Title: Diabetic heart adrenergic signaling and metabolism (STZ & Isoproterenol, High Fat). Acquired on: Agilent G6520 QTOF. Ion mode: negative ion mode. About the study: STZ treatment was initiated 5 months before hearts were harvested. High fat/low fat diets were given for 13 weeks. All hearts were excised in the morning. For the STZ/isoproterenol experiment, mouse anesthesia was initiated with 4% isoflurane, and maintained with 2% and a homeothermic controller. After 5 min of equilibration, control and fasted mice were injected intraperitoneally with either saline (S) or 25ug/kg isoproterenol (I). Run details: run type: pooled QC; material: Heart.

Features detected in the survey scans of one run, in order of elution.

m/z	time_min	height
840.520	33.67	1.1e3
880.536	33.67	9.9e2
329.238	33.70	1.1e3
603.938	33.73	1.1e3
885.520	33.78	2.6e3
889.531	33.78	8.6e2
880.534	33.82	8.9e2
780.538	33.83	1.0e3
908.571	33.85	1.3e3
865.545	33.87	8.4e2
814.510	33.90	8.4e2
703.473	33.92	1.1e3
889.540	33.92	9.0e2
804.549	33.93	1.0e3
882.547	33.93	9.1e2
1121.982	33.93	8.2e2
701.476	33.95	1.4e3
247.031	33.95	1.3e3
289.044	33.95	8.4e2
886.522	33.97	1.5e3
727.510	33.97	1.3e3
465.109	33.97	1.0e3
233.033	33.97	9.3e2
406.143	33.98	1.1e3
818.537	33.98	9.8e2
257.910	33.98	8.4e2
652.450	34.00	2.0e3
600.206	34.00	8.3e2
700.520	34.02	1.4e3
806.544	34.02	1.0e3
882.549	34.02	9.9e2
285.088	34.03	9.1e2
329.235	34.03	8.2e2
938.964	34.05	9.7e2
636.185	34.05	9.3e2
824.519	34.07	1.1e3
232.911	34.10	1.0e3
834.526	34.13	8.6e2
681.551	34.15	9.3e2
814.519	34.17	8.5e2
654.522	34.18	2.4e3
849.514	34.18	9.5e2
906.587	34.23	9.8e2
780.536	34.23	9.6e2
777.537	34.23	8.3e2
823.553	34.25	1.1e3
866.551	34.25	9.0e2
593.344	34.25	8.2e2
848.525	34.28	2.1e3
806.550	34.30	1.1e3
703.479	34.33	9.6e2
600.212	34.33	8.2e2
280.971	34.35	8.2e2
794.529	34.38	1.2e3
637.182	34.40	1.1e3
603.936	34.40	9.4e2
728.528	34.40	8.6e2
465.109	34.41	9.8e2
817.533	34.41	8.8e2
683.556	34.41	8.8e2
814.511	34.41	8.4e2
751.500	34.43	1.0e3
519.089	34.46	1.1e3
703.468	34.46	8.2e2
282.237	34.48	8.5e2
654.529	34.50	2.5e3
848.509	34.50	2.1e3
700.514	34.51	1.2e3
821.569	34.53	1.6e3
834.541	34.53	1.3e3
850.477	34.56	1.1e3
671.563	34.60	1.1e3
232.989	34.68	1.1e3
280.969	34.70	8.3e2
821.581	34.85	1.1e3
701.487	34.90	8.3e2
208.057	34.95	9.4e2
